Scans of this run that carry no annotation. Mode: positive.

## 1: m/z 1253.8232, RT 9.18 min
459.2170 7
460.2245 5
485.2336 17
503.2445 17
513.2292 5
515.2442 29
516.2482 5
518.2311 5
521.2610 5
531.2393 100
532.2429 15
533.2557 6
541.2232 7
547.2314 5
549.2490 11
550.2562 5
559.2340 53
560.2380 9
591.2601 51
592.2645 9
607.2544 6
609.2706 21

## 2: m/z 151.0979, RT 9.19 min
56.0502 3
64.0424 4
67.0297 7
68.0331 3
68.0501 11
69.0454 9
82.0657 5
83.0609 9
84.0561 7
95.0607 4
97.0764 4
107.0608 4
109.0765 16
110.0716 51
110.0834 6
111.0794 73
122.0716 4
123.0919 3
124.0871 17
134.0713 13
135.0918 3
151.0977 100

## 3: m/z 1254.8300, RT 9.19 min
459.2160 7
460.2239 7
485.2333 21
486.2440 8
503.2446 15
504.2518 7
515.2441 31
516.2482 15
518.2292 6
531.2393 100
532.2426 44
533.2522 9
541.2227 9
549.2490 11
550.2545 8
559.2340 53
560.2375 26
591.2602 47
592.2639 24
593.2733 6
609.2703 20
610.2747 9

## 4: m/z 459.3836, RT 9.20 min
55.0551 5
57.0705 18
64.0389 26
64.0428 25
69.0706 18
71.0863 6
81.0705 14
83.0861 15
93.0702 6
95.0860 4
97.1017 5
105.0699 5
119.0858 5
135.1173 6
149.0963 7
165.0910 100
166.0944 6
177.0908 8
191.1064 5
193.0863 23
203.1067 15
217.1228 5

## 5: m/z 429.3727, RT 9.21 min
57.0706 17
64.0373 4
69.0704 4
71.0861 14
81.0704 6
83.0859 4
85.1016 8
95.0859 6
109.1014 4
137.0963 3
149.0960 9
163.1117 16
164.0830 5
165.0909 100
166.0946 7
175.1116 5
177.0910 14
177.1273 3
191.1064 14
201.1276 4
205.1223 13
219.1378 5

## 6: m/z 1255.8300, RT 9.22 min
460.2227 12
485.2335 24
486.2413 18
503.2444 16
504.2486 17
515.2437 33
516.2480 29
531.2392 100
532.2424 100
533.2471 27
534.2583 8
541.2233 8
549.2477 13
550.2540 14
559.2341 51
560.2374 53
561.2411 17
591.2606 44
592.2635 46
593.2679 18
609.2691 21
610.2741 20

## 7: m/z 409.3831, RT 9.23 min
69.0705 49
81.0704 65
83.0860 20
95.0860 96
107.0858 40
109.1015 100
111.1170 19
119.0858 21
121.1013 63
123.1171 43
133.1012 51
135.1168 66
137.1326 41
147.1169 47
149.1325 41
161.1324 49
163.1481 29
175.1483 27
189.1635 30
203.1796 19
245.2262 72
257.2260 26

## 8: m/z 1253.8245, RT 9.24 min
459.2162 6
460.2245 6
485.2339 18
503.2444 15
513.2286 4
515.2443 31
516.2493 5
518.2311 6
531.2394 100
532.2426 14
533.2548 6
541.2230 8
547.2319 6
548.2403 5
549.2497 11
550.2570 5
559.2339 53
560.2383 9
591.2603 48
592.2648 8
607.2552 7
609.2708 20

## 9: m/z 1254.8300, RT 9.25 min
459.2153 6
460.2237 8
485.2332 20
486.2335 7
503.2442 15
504.2509 8
515.2440 32
516.2477 14
518.2287 6
531.2389 100
532.2420 42
533.2515 9
541.2227 9
549.2482 12
550.2547 8
559.2335 53
560.2371 26
591.2596 45
592.2632 24
607.2546 6
609.2695 21
610.2746 9

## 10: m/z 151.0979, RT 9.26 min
67.0297 8
68.0331 3
68.0501 11
69.0453 11
82.0656 5
83.0609 8
84.0561 7
93.0452 3
95.0608 4
95.0859 3
97.0765 4
109.0765 15
110.0716 50
110.0833 6
111.0794 74
122.0715 4
123.0807 4
123.0919 4
124.0871 17
134.0713 12
135.0918 4
151.0977 100

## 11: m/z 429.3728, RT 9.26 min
57.0706 17
69.0705 6
71.0862 14
81.0704 6
83.0862 5
85.1016 8
95.0859 7
97.1013 4
109.1015 3
149.0959 12
163.1118 15
164.0834 6
165.0910 100
166.0947 6
175.1117 6
177.0911 14
177.1276 3
187.1117 3
191.1068 14
204.1113 3
205.1224 14
219.1376 5

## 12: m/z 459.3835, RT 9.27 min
55.0550 5
57.0707 10
69.0705 13
71.0862 5
81.0705 4
83.0860 10
85.1017 4
95.0859 4
97.1016 7
149.0962 7
165.0911 100
166.0944 5
175.1121 3
177.0910 6
189.0909 3
189.1280 3
191.1058 6
193.0858 21
203.1065 11
205.1224 5
217.1232 4
231.1381 5

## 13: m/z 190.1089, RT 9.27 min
66.0345 16
67.0298 21
80.0500 30
81.0452 8
83.0609 10
107.0608 49
108.0561 21
109.0763 11
110.0714 14
111.0794 11
121.0764 9
122.0716 21
123.0668 9
133.1013 8
147.0663 9
148.0869 61
149.0820 100
150.0900 31
163.0977 21
167.0067 8
173.0825 17
190.1082 66

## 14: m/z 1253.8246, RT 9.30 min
459.2158 6
460.2251 8
485.2336 19
503.2442 15
513.2273 5
515.2441 31
516.2480 6
518.2300 9
531.2390 100
532.2419 14
533.2551 7
541.2231 7
547.2317 5
548.2384 5
549.2490 12
550.2567 5
559.2336 51
560.2377 10
591.2599 46
592.2640 8
607.2555 8
609.2702 22

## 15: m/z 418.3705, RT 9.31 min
57.0706 8
69.0705 4
71.0862 6
83.0860 4
85.1018 3
97.1015 3
122.0729 5
135.0808 2
138.0677 2
150.0676 71
150.0991 2
151.0752 100
152.0789 57
153.0813 9
163.0756 5
164.0798 4
177.0911 5
178.0947 5
191.1067 33
192.1100 29
193.1123 5
418.3722 7

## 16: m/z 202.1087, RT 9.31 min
68.0499 2
79.0297 4
93.0453 5
95.0611 2
119.0606 3
120.0559 15
121.0643 4
134.0715 4
161.0823 100
162.0889 5
175.0983 3
179.0930 6
202.1091 16

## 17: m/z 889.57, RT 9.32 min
476.2108 10
485.2330 16
486.2388 24
503.2436 22
504.2472 35
515.2433 21
516.2469 32
517.2504 10
522.2615 13
531.2389 55
532.2422 100
533.2453 28
549.2476 17
550.2527 25
551.2571 12
559.2332 23
560.2372 51
561.2399 17
591.2599 15
592.2631 28
593.2654 10
610.2737 13

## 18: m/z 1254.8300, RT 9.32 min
460.2243 11
485.2335 22
486.2457 8
503.2439 18
504.2502 8
515.2439 31
516.2478 15
518.2302 11
531.2391 100
532.2423 44
533.2512 11
541.2226 8
548.2389 6
549.2490 15
550.2548 9
559.2336 51
560.2375 26
591.2600 43
592.2633 24
607.2557 8
609.2701 21
610.2745 10

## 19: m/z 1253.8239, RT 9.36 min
459.2172 6
460.2259 8
476.2651 5
485.2332 17
503.2445 18
515.2440 29
516.2488 6
518.2308 12
531.2392 100
532.2423 15
533.2561 8
541.2230 8
547.2310 8
548.2390 6
549.2499 12
550.2544 7
559.2338 52
560.2386 9
591.2601 49
592.2642 9
607.2551 13
609.2701 25

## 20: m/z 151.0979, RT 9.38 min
56.0503 3
59.0612 3
67.0298 9
68.0332 5
68.0501 11
69.0454 10
82.0657 5
83.0610 9
84.0562 6
93.0453 3
95.0608 4
97.0764 4
107.0609 3
109.0766 16
110.0717 50
111.0795 77
122.0716 4
123.0919 3
124.0872 19
134.0714 12
135.0919 5
151.0978 100

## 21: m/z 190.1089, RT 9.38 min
66.0344 13
67.0297 21
80.0501 38
81.0453 13
95.0604 9
107.0608 51
108.0561 23
109.0763 12
110.0719 16
111.0798 13
122.0713 19
124.0872 12
133.1012 10
135.0804 9
147.0665 12
148.0870 79
149.0821 100
150.0905 38
163.0978 22
167.0067 9
173.0822 20
190.1082 64

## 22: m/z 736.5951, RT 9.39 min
57.0706 7
81.0703 3
95.0857 3
109.1014 2
110.0715 3
171.1378 100
172.1415 3
236.1490 11
311.2942 95
312.2973 7
456.3660 3
474.3788 4

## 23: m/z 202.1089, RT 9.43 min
64.0625 4
68.0500 3
79.0296 5
93.0452 7
95.0607 3
119.0606 3
120.0558 18
121.0637 5
134.0712 5
161.0821 100
162.0883 5
175.0975 3
179.0928 7
202.1087 18

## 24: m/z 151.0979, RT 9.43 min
67.0297 8
68.0331 4
68.0500 10
69.0453 10
81.0452 2
82.0655 4
83.0609 8
84.0561 6
93.0449 3
95.0608 4
97.0763 4
107.0608 3
108.0560 2
109.0763 14
110.0715 51
111.0793 74
122.0715 3
123.0917 3
124.0870 16
134.0712 11
135.0917 4
151.0976 100

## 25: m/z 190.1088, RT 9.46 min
66.0344 15
67.0297 19
68.0501 8
80.0501 27
81.0453 9
97.0764 8
107.0607 54
108.0560 25
109.0763 9
110.0715 16
111.0797 11
122.0714 23
124.0872 12
133.1010 10
147.0666 13
148.0869 74
149.0819 100
150.0900 42
163.0975 26
167.0068 13
173.0823 21
190.1083 73

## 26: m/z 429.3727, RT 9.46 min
57.0706 19
64.0272 3
69.0704 5
71.0861 15
81.0704 7
83.0859 4
85.1017 8
95.0859 7
109.1015 5
149.0960 13
163.1116 16
164.0834 3
165.0910 100
166.0941 5
175.1117 6
177.0910 14
187.1116 4
189.1278 3
191.1067 14
201.1273 4
205.1223 13
219.1381 5

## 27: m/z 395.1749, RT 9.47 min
57.0704 4
63.9731 14
95.0858 4
98.0968 100
99.1001 3
182.1540 17
311.1168 48
312.1195 4

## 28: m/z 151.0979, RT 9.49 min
58.0658 3
67.0297 7
68.0330 3
68.0501 12
69.0453 9
81.0451 3
82.0656 5
83.0609 9
84.0561 6
93.0451 3
95.0608 3
97.0764 4
107.0606 3
109.0764 16
110.0715 50
111.0794 80
122.0715 4
123.0917 4
124.0870 16
134.0712 11
135.0916 3
151.0976 100

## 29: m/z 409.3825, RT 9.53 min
57.0705 10
67.0548 9
69.0705 24
81.0704 79
83.0860 35
93.0701 12
95.0859 100
97.1016 11
107.0858 19
109.1014 45
119.0855 10
121.1014 24
123.1169 30
133.1013 13
135.1169 26
137.1324 89
147.1169 13
149.1323 17
161.1324 12
163.1481 12
189.1636 10
229.1953 9

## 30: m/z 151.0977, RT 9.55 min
67.0297 10
68.0330 5
68.0501 11
69.0453 10
82.0655 5
83.0609 9
84.0561 7
93.0451 3
95.0607 4
95.0858 3
97.0764 5
107.0607 3
109.0764 16
110.0715 51
110.0834 7
111.0793 74
122.0714 4
123.0912 4
124.0870 17
134.0712 13
135.0917 4
151.0975 100

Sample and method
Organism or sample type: Euphorbiaceae
Instrument: Q-Exactive Plus
Preparation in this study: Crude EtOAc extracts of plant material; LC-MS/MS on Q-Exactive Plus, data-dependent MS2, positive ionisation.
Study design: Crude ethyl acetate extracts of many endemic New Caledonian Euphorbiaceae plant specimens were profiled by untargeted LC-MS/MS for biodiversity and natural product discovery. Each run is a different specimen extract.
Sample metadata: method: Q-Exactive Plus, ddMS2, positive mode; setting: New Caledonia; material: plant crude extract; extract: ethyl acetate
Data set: New Caledonian Euphorbiaceae part2
MassIVE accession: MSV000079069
